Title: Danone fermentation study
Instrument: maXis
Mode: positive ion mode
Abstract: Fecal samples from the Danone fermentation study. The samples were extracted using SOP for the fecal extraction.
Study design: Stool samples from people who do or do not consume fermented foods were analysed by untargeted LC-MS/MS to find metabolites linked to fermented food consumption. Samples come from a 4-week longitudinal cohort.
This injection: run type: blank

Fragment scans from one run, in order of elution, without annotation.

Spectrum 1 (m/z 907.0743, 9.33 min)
major: 902.6274 903.1250 903.6324 904.1317 | moderate: 872.5834 873.0844 | minor: 226.9485 873.5829 874.0804 904.6328 905.1358

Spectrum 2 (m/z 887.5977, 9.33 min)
major: 158.9592 887.5992 | moderate: 117.0891 226.9498 468.7985 651.8676 671.4727 864.6033 865.6011 885.1121 885.6203 886.0917 | minor: 89.9700 214.1346 218.9819 400.2660 775.5939 806.5536 863.5875 883.5427 883.8626 884.6393

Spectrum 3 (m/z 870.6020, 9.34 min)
major: 87.0446 226.9515 849.5789 850.0816 850.5740 870.6031 | moderate: 139.0698 362.9283 566.8896 785.5295 821.0504 821.5573 827.0688 851.0796 867.5828 | minor: 184.8890 200.1277 200.9515 355.2434 430.9079 820.5429 867.0702

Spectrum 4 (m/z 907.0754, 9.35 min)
major: 902.6270 903.1309 903.6316 904.1365 | moderate: 226.9525 872.5850 873.0820 873.5870 | minor: 158.9627 362.9233 874.0817 904.6287 905.1480

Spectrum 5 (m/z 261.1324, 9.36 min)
major: 261.1306 | minor: 90.9745 149.0545 152.0704 190.8996 191.8991 217.1564 220.1317 221.1527 259.2876

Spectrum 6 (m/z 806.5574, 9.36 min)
major: 158.9634 226.9520 806.5516 | moderate: 90.9807 186.1228 226.9018 430.9164 498.9001 674.1433 786.0129 802.5457 802.6015 803.3287 804.5845 | minor: 117.0897 132.1024 371.2419 416.9523 488.7986 502.2216 766.6184 776.7224

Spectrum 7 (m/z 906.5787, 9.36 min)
major: 902.6246 903.1303 903.6290 | moderate: 226.9497 872.5803 873.0829 873.5908 904.1337 | minor: 430.9076 874.0795 902.0936 902.4995 904.6480

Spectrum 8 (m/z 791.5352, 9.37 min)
major: 226.9522 791.5332 | moderate: 158.9636 488.8722 756.5211 789.0598 | minor: 99.0772 157.1203 243.9450 249.1535 252.8818 320.8803 352.9062 555.0043 590.8408 592.8195 728.1704 739.5193 747.4890 749.4069 769.0327 788.5048

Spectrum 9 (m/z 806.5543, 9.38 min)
major: 226.9513 806.5549 | moderate: 158.9646 362.9269 804.5941 | minor: 87.0475 90.9788 209.0817 232.8975 298.9811 353.7953 401.9463 430.9138 484.8699 498.9035 566.8986 635.4211 712.7836 759.5258 785.5566 802.8564 803.8630

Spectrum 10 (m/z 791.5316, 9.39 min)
major: 791.5347 | moderate: 216.9244 226.9524 789.0630 | minor: 90.9766 158.9612 166.1318 177.1153 215.1444 252.8796 261.1694 352.8970 380.2352 420.8798 488.7710 488.8694 498.8961 556.7645 768.5294 769.0191 776.7469 789.5530

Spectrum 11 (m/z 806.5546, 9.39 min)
major: 226.9498 806.5580 | minor: 158.9653 159.9676 200.1208 265.9521 296.9873 339.8687 362.9286 430.9003 463.7879 488.3232 503.9038 505.3241 727.4820 735.3549 784.5306 802.5270 802.8921 803.0898 804.0715 804.5845

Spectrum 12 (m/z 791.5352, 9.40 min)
major: 791.5353 | moderate: 226.9496 | minor: 83.0773 87.0414 216.9240 352.8919 388.8480 430.9111 488.7733 488.8781 556.8596 740.4992 756.4986 758.5341 768.5316 769.0277 787.5461 788.0282 788.5416 789.0519 789.5674 789.9879
